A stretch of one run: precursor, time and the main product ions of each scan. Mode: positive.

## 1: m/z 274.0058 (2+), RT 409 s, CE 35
Mass	I(rel)
147.0993	26
201.0292	21
217.8849	18
229.1462	24
230.1292	27
232.9419	100
244.3017	16
246.1617	11
249.5771	11
250.3750	17
253.0359	30
255.0953	20
255.9309	43
256.9655	10

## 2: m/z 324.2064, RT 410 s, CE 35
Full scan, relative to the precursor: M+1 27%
Mass	I(rel)
268.1412	100

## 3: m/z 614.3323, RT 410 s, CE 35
Mass	I(rel)
265.1555	44
335.3038	25
442.0433	100
520.0052	37
521.2797	25
522.8650	11
551.8870	35
565.3785	69
567.8496	71
572.3740	38
577.9861	56
578.7110	44
582.4232	66
595.6639	34

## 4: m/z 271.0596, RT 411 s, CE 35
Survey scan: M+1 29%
Mass	I(rel)
152.9770	85
156.1363	8
192.9944	11
203.1176	100
209.1098	9
211.0540	33
211.9915	8
224.9257	38
229.0579	61
230.1041	65
243.0494	24
247.8670	18
253.1743	81
256.3138	8

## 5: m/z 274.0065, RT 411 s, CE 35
Mass	I(rel)
200.1833	12
204.0183	12
217.0446	16
218.0157	13
227.1104	15
228.0994	43
230.1593	20
233.0589	100
246.2651	28
249.8883	11
251.1368	21
255.2126	78
256.0312	47
257.0879	11

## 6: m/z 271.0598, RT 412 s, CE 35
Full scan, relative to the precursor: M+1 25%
Mass	I(rel)
145.0872	14
152.9605	100
153.8894	14
187.0210	20
201.1450	19
202.9862	98
211.1767	16
213.1922	12
225.1231	22
227.1428	14
229.0150	64
230.0798	51
243.1696	40
253.0298	81

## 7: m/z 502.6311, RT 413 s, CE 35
Mass	I(rel)
169.1098	16
307.7804	16
350.2558	36
404.9233	49
421.8883	40
443.5334	14
447.0769	84
457.1254	40
462.0427	100
477.7062	33
484.3680	73
485.0250	46
490.7132	45
497.0958	58

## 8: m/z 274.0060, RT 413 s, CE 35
Mass	I(rel)
148.9759	10
159.2087	11
171.1380	12
194.1036	9
201.9559	10
211.0298	9
228.1076	26
230.0190	9
231.1791	9
233.0067	100
250.8113	8
255.1348	38
256.1102	51
261.9949	8

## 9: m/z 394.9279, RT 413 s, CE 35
Mass	I(rel)
182.9058	11
271.2789	16
282.9575	14
331.0715	13
336.0871	12
349.9607	24
351.0345	5
353.7927	100
358.1493	7
366.4305	19
371.7891	18
376.2047	18
379.9415	6
385.3164	15

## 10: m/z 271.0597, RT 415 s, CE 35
Mass	I(rel)
118.9426	8
121.0670	7
145.0580	13
152.9332	73
154.9332	7
174.0804	8
203.0868	100
211.1107	9
225.1276	32
229.1082	62
230.0281	54
241.1675	7
243.0890	64
252.9824	68

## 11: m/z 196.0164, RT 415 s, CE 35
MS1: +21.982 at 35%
Mass	I(rel)
138.0338	87
139.1149	9
154.9686	100
173.0130	5
177.1092	6
178.0488	10

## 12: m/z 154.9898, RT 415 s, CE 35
Mass	I(rel)
113.8491	100

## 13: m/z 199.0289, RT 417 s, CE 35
Mass	I(rel)
69.0262	12
81.0233	9
83.0067	19
93.0013	8
95.0088	13
96.9108	24
100.0757	5
106.9646	13
110.9935	16
114.0473	8
121.0918	12
128.1018	5
157.8832	100
181.1665	9

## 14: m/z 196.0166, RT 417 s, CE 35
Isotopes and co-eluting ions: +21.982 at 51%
Mass	I(rel)
137.9775	81
139.0351	15
152.0059	8
154.8307	100
178.1034	7

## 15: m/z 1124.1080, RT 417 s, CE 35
Mass	I(rel)
656.1285	40
768.1437	33
878.9171	41
991.4641	36
992.3685	100
1106.7764	43
1113.6702	9

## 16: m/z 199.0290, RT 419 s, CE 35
Mass	I(rel)
69.0579	8
81.0258	14
83.0122	23
92.9296	9
95.0076	10
97.0517	28
100.0240	11
107.0239	13
111.0635	17
114.0524	6
121.0929	10
128.0975	6
157.8698	100
181.0173	9

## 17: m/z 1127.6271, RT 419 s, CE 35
Mass	I(rel)
1074.8870	100

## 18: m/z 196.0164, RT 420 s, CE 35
Mass	I(rel)
138.0642	96
138.9830	15
151.8243	9
154.9300	100
167.9587	4

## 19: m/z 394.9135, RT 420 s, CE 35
Mass	I(rel)
154.9514	33
246.0861	45
255.1614	28
264.9662	25
278.1854	22
307.2413	19
319.9286	37
322.9750	20
339.0160	45
341.1729	33
353.7730	74
367.1291	21
373.4573	23
376.7267	100

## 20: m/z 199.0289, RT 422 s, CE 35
Mass	I(rel)
68.9511	13
81.0176	16
83.0358	28
86.0524	8
92.9444	13
95.0449	11
97.0053	22
100.0841	11
107.0619	16
111.0861	18
114.1240	8
121.1012	14
157.8883	100
181.0900	11

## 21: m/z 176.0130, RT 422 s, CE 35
Mass	I(rel)
130.0036	23
133.0487	5
135.0282	51
147.9341	17
153.0295	6
157.9584	100

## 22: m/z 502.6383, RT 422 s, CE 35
Mass	I(rel)
280.8012	11
359.3868	22
401.3708	8
443.2968	38
445.9741	28
447.0988	11
455.9419	20
457.2225	23
458.8628	11
461.8119	22
483.2183	38
483.9531	5
485.0347	100
488.8811	29

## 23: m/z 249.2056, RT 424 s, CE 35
Mass	I(rel)
115.0176	26
173.0999	100
175.0603	11
188.9819	5
193.0668	7
203.0807	15
207.8486	8
231.0446	25

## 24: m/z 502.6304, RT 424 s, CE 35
Mass	I(rel)
422.0857	38
437.7848	35
456.0721	71
457.0710	42
459.9574	16
461.0576	58
476.4271	37
478.7483	23
481.7272	56
483.9842	100
485.3608	44

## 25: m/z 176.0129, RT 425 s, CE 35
Mass	I(rel)
130.0861	10
135.0208	27
148.1876	5
153.0099	6
157.8773	100

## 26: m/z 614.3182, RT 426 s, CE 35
Mass	I(rel)
213.1139	32
468.0424	24
522.6703	23
526.8576	18
552.0428	36
557.7555	18
572.7013	22
573.6464	100
586.3928	57
589.6426	42
590.7376	66
593.6001	26
596.6942	25
601.2896	90

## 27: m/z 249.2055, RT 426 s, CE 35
Mass	I(rel)
101.0356	9
114.9704	27
117.0234	16
173.0101	100
174.9744	11
193.0743	11
202.9927	10
207.8547	14
220.9181	9
231.0644	26

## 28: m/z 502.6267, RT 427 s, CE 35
Mass	I(rel)
281.3427	86
326.8808	60
362.9366	50
377.0092	53
382.0580	100
392.1551	79
461.2438	35
461.8816	58
465.9635	25
473.4174	77
474.4926	41
483.7515	100
485.1101	73
499.7027	28

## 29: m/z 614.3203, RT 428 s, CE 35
Mass	I(rel)
235.1833	15
461.9827	45
478.1934	16
484.0838	23
498.1793	51
555.1318	57
567.8815	51
570.5339	100
572.4546	24
577.0223	17
578.8029	33
595.5336	18
596.6028	39
606.2204	22

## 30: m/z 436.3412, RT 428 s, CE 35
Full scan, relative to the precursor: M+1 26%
Mass	I(rel)
149.1548	5
391.2055	100
394.9914	8
412.8109	6
418.2003	10
423.7693	7

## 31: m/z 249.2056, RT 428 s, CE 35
Mass	I(rel)
100.9741	10
114.9653	40
116.8647	15
173.1230	100
175.0597	14
193.0720	6
203.1086	13
207.8616	7
220.9510	6
230.9857	26

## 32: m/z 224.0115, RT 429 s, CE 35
Mass	I(rel)
152.0578	11
153.0648	4
167.0324	5
177.9918	5
179.9724	5
181.0657	5
182.9433	100
204.9088	8
206.0211	17
207.1081	30
208.0319	28
209.0309	5

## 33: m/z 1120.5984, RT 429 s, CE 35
Mass	I(rel)
667.3388	100
678.9269	54
879.0059	44
890.1311	49
1076.0186	39
1092.6754	48
1101.4163	83

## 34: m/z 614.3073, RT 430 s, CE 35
Mass	I(rel)
183.0377	52
271.0125	53
325.1351	38
527.9164	24
531.4986	100
549.2470	40
569.3678	67
570.3363	20
581.4279	76
593.4380	83
595.8858	50
596.9031	28

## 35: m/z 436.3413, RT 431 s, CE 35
Mass	I(rel)
149.0670	7
391.0518	100
415.4889	6
417.7821	6

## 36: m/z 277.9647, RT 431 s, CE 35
Mass	I(rel)
231.1390	9
231.9797	9
235.2499	100
236.2924	13
237.0086	46
249.2536	5
250.0581	8
259.1934	13
260.1165	18

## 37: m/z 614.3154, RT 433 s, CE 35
Mass	I(rel)
344.8600	11
391.3618	20
399.2720	12
487.4090	43
497.7090	22
522.8590	33
561.0427	13
568.2995	54
569.9471	8
572.7993	7
573.8262	30
577.6360	22
579.1331	7
597.0076	100

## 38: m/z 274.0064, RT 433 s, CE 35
Mass	I(rel)
137.0236	7
159.8669	12
171.0489	7
171.9609	25
200.0421	6
201.0536	7
213.2300	9
214.1649	12
228.0653	7
232.9667	100
241.0670	15
246.1248	30
250.9294	13
256.0310	65

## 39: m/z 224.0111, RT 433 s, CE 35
Mass	I(rel)
145.1024	4
153.1900	5
163.2108	5
166.9801	5
179.0483	6
183.0339	100
195.1177	7
196.1953	15
205.2419	9
206.0663	15
207.1090	45
208.0817	52
209.2458	6
209.8718	6

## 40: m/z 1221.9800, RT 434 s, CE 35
Mass	I(rel)
778.0171	5
865.9930	8
878.1481	31
879.4718	4
890.2076	22
978.0466	26
990.0231	46
1090.0442	100
1091.2340	8

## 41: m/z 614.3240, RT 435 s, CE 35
Mass	I(rel)
213.0689	14
297.0143	51
305.1618	21
428.3358	31
493.0800	45
525.5991	11
526.6336	52
555.7708	12
567.9500	35
569.9671	16
572.8615	24
591.1741	41
595.9407	100
596.7370	60

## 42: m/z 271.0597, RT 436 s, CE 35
Mass	I(rel)
144.9443	10
147.0583	7
153.0469	44
168.9329	8
177.0830	9
187.2111	13
203.0941	100
224.9999	23
229.0432	25
229.8523	39
235.0380	8
239.0193	7
243.0548	19
253.0415	65

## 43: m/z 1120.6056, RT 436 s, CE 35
Mass	I(rel)
626.2042	91
878.6523	39
990.0305	98
1041.1433	77
1059.6123	61
1082.0486	19
1090.5540	100

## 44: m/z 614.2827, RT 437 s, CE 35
Mass	I(rel)
310.2903	14
339.2584	12
530.7984	8
538.5910	22
552.2775	26
555.5751	31
559.7505	20
569.3371	58
572.5262	46
585.9516	49
588.7764	19
591.3665	26
595.4594	24
605.3720	100

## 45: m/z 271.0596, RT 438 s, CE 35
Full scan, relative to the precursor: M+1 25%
Mass	I(rel)
109.0170	11
145.0345	13
147.1075	11
153.0859	80
158.1858	12
184.9848	11
186.9326	12
203.0259	100
216.2257	11
225.0525	41
229.0814	45
230.0284	47
243.1469	48
253.1302	100

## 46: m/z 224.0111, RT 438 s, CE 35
Mass	I(rel)
152.0871	7
153.0970	6
177.9735	4
182.9943	100
200.9603	10
205.0484	9
206.0660	8
206.9842	47
208.1261	28

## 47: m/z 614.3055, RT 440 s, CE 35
Mass	I(rel)
327.3292	41
352.9905	19
517.7830	42
521.8024	57
556.5657	100
570.6068	36
572.8236	99
575.6492	37
577.8965	46
583.7927	63
586.4890	13
595.8911	41
597.5178	26
602.2901	84

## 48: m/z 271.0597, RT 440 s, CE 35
Mass	I(rel)
147.1508	18
153.0315	61
158.0642	13
173.0389	22
201.1078	14
203.0158	100
211.1254	15
224.9588	35
227.1382	27
229.2556	33
229.9431	59
243.0983	36
253.1838	79
257.8971	17

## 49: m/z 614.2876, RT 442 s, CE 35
Mass	I(rel)
183.2225	23
486.1321	35
528.9573	29
546.9538	31
551.8145	17
569.9222	21
575.9223	14
577.9885	13
585.0183	52
591.3860	21
591.9952	62
594.8383	60
595.6010	100
596.5798	31

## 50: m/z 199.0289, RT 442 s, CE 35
Mass	I(rel)
68.9880	14
80.9813	16
83.0014	27
92.9880	14
95.1054	17
97.0757	25
99.9463	9
107.0193	22
111.0062	17
114.0163	9
121.0318	13
128.1574	6
157.9913	100
181.0720	12

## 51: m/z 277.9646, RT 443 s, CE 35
Mass	I(rel)
232.0435	4
235.1669	100
237.0276	34
259.0957	9
259.9405	12

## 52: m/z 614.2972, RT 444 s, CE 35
Mass	I(rel)
193.1946	78
301.3162	62
470.7061	33
491.2207	36
525.2610	33
535.8422	73
539.9684	53
543.5686	35
567.4656	94
570.0684	23
584.8688	89
595.9983	48
596.7065	100
602.3201	28

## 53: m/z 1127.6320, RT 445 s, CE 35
Mass	I(rel)
770.0424	93
958.2671	100

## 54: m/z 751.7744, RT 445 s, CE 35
Mass	I(rel)
585.0993	88
733.8731	68
736.1131	100
741.1816	59

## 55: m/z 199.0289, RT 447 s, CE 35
Mass	I(rel)
68.9430	16
80.9649	15
82.9842	27
92.9746	10
95.0257	15
96.9436	25
100.1205	10
107.0490	18
111.0410	17
114.1126	13
120.9988	14
128.1347	9
157.9011	100
181.1129	10

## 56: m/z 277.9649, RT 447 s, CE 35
Mass	I(rel)
231.1913	5
235.1883	100
237.0421	31
249.1647	4
250.0678	8
259.2188	12
259.9084	21

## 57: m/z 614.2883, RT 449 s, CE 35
Mass	I(rel)
287.1929	16
359.3259	54
395.3655	44
406.7877	15
503.7117	30
560.6368	65
563.4249	42
568.8741	41
569.5327	17
584.2696	23
589.4067	32
593.3445	100
595.6549	35
605.9225	27

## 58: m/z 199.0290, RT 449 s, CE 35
Mass	I(rel)
68.9804	11
72.0293	6
79.0447	5
81.0490	13
83.0483	24
93.0129	11
95.0474	15
97.0005	26
100.0555	11
107.0241	13
111.0094	22
121.0733	11
157.9210	100
181.1168	9

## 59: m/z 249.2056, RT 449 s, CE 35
Mass	I(rel)
100.8888	7
114.9599	31
116.9852	11
173.0267	100
174.9899	7
203.0988	7
206.9787	5
208.0344	5
220.9388	5
231.0775	23

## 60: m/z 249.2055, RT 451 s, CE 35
Mass	I(rel)
100.8784	7
114.9623	38
116.9853	11
173.1151	100
174.9943	16
203.1636	14
207.8829	5
221.0364	4
231.0147	19

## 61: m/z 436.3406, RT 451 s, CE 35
Mass	I(rel)
149.1447	5
260.0288	4
389.8088	5
390.9673	100
412.6948	5

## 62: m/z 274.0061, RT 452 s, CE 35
Mass	I(rel)
129.1126	9
173.1875	7
186.1647	11
186.9826	9
199.1684	12
205.9954	9
213.8991	12
217.2073	21
228.1781	31
231.1573	11
231.8987	10
233.0122	100
251.0044	14
256.2506	43

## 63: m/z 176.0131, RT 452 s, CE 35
Mass	I(rel)
129.8958	13
133.1378	5
135.0548	37
148.0218	11
152.9092	7
157.9635	100

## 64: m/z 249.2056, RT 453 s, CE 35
Mass	I(rel)
101.0755	8
114.8745	29
117.0576	13
173.0117	100
174.9409	14
189.1300	4
203.1355	11
207.9666	7
231.0621	24

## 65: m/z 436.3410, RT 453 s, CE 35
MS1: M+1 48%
Mass	I(rel)
391.1186	100
394.8836	8

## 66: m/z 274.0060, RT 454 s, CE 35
Mass	I(rel)
126.8281	16
134.9140	16
147.0308	11
174.1957	13
190.9945	11
203.2587	14
213.1565	11
214.2653	9
228.1375	16
229.2303	16
232.9277	100
251.0314	25
256.3156	16
257.1348	16

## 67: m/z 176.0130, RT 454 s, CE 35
Mass	I(rel)
119.1500	5
130.0000	17
135.0078	56
137.0230	4
148.0506	16
157.9486	100

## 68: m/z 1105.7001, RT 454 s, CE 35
Mass	I(rel)
932.4240	11
1033.2019	95
1041.6062	50
1087.8088	100

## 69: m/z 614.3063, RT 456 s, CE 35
Mass	I(rel)
223.1232	28
333.0435	12
357.4318	24
492.4581	8
525.2274	18
526.2208	11
569.0333	28
570.5369	20
572.4875	18
573.2158	21
579.0875	27
595.5527	100
596.8148	25

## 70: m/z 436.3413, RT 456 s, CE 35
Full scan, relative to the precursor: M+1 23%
Mass	I(rel)
391.0764	100
394.8088	6
417.9488	5

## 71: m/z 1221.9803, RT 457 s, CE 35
Mass	I(rel)
666.2040	5
778.0618	15
866.2776	9
878.1315	23
890.4475	10
978.1274	13
979.1488	6
990.0339	45
990.9056	8
1069.7738	10
1090.1035	100
1091.1069	4

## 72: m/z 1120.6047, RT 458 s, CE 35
Mass	I(rel)
790.4800	8
878.2567	25
989.7449	34
1111.0887	100

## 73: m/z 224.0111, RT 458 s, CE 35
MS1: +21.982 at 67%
Mass	I(rel)
137.0717	5
153.0742	7
168.1579	4
182.9560	100
196.1322	9
200.7881	9
206.1012	20
207.0835	37
208.1160	33
209.0361	6

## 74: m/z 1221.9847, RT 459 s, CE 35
Mass	I(rel)
757.8246	5
766.1460	5
778.2539	9
858.0607	7
877.8271	11
878.4756	36
890.1459	13
978.0931	20
990.0784	51
991.2599	8
1090.1799	100
1091.0663	6

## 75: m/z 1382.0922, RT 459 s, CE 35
Mass	I(rel)
1306.8350	100

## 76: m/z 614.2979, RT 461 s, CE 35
Mass	I(rel)
293.3030	46
327.3370	18
341.2537	29
415.2336	26
462.7440	27
478.4951	100
533.6596	25
567.8581	69
570.7327	46
573.1050	15
591.0912	18
595.8076	62
596.4458	22

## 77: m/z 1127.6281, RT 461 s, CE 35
Mass	I(rel)
874.8959	100
1075.8036	61
1079.6777	58

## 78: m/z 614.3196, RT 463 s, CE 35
Mass	I(rel)
268.1482	11
372.1295	11
385.7239	7
559.8362	12
567.5975	22
568.2641	26
570.7982	13
584.6270	100
590.7482	24
595.5425	56
596.7146	60
601.9346	8
606.1232	36

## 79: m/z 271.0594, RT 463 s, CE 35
Mass	I(rel)
121.1049	11
147.0681	12
153.0739	43
155.0975	10
158.1305	16
169.0898	7
180.9828	9
187.1290	9
203.1193	100
212.1676	9
225.0128	14
243.1331	13
253.1614	50
262.1350	7

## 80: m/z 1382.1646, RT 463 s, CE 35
Mass	I(rel)
1363.1569	100

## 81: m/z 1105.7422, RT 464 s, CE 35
Mass	I(rel)
914.0662	84
1046.2769	100
1057.9331	41

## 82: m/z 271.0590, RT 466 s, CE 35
Mass	I(rel)
144.9456	5
146.9614	4
152.9323	17
163.9373	5
186.9552	5
201.8862	4
203.1008	100
211.1642	4
213.9954	7
225.0364	27
227.0944	11
229.8125	39
243.1502	13
253.1336	48

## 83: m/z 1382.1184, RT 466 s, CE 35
Mass	I(rel)
1335.5339	100

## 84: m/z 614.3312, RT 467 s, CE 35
Mass	I(rel)
466.8679	8
483.9010	17
503.7880	9
522.5478	100
526.8550	14
554.6827	11
566.5234	24
567.4123	52
570.5817	10
594.3566	49
595.7332	65
601.2628	17
605.1126	58
611.2582	22

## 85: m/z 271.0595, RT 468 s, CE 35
Mass	I(rel)
145.0520	9
153.0437	30
201.1482	8
203.1366	100
211.1945	9
215.1456	9
225.1172	37
229.0688	23
230.1350	20
235.2203	9
241.0655	10
243.2020	18
247.8818	11
253.1622	47

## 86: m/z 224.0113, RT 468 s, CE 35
Mass	I(rel)
152.0743	6
153.0600	5
182.9978	100
200.7911	9
202.9855	5
204.9431	4
205.9247	7
206.9745	53
208.1083	30
208.9638	11

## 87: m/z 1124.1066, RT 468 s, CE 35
Mass	I(rel)
669.1187	47
780.2167	28
880.4242	37
991.3270	54
992.3027	33
993.2209	22
1035.7836	83
1064.4727	54
1104.2756	100

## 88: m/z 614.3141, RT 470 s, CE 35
Mass	I(rel)
337.3036	31
354.8692	20
445.4658	50
489.5496	15
505.9368	40
567.7492	46
585.7327	52
588.4825	57
595.6030	100
596.4831	59
604.2849	38

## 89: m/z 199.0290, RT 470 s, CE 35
Mass	I(rel)
68.9872	18
81.0146	18
83.0826	30
93.0234	17
95.0463	16
96.9551	36
100.0139	14
107.0324	17
110.9524	24
113.9656	13
121.0167	15
128.1397	12
157.8996	100
180.7962	15

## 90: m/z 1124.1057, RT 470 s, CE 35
Mass	I(rel)
430.9814	64
554.9413	29
768.3511	100
778.3118	19
779.1986	26
792.1135	31
892.4170	80
991.2415	38
992.5505	23
1024.7219	15
1097.4695	58
1109.6332	32

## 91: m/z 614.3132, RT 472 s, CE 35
Mass	I(rel)
269.9441	19
455.3084	28
526.9846	41
555.9672	28
557.2810	39
568.7737	33
572.9042	69
578.6115	47
594.7598	78
595.8833	100
597.0858	12
599.5583	14
605.9097	35
606.9611	16

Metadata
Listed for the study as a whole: Petroselinum crispum, blank sample
MS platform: LTQ-FT (Thermo Fisher Scientific)
This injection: organism: Petroselinum crispum; tissue: shoot; cultivar: Paramount; treatment: cultivation shelf grown
Title: LC-MS analysis of parsley
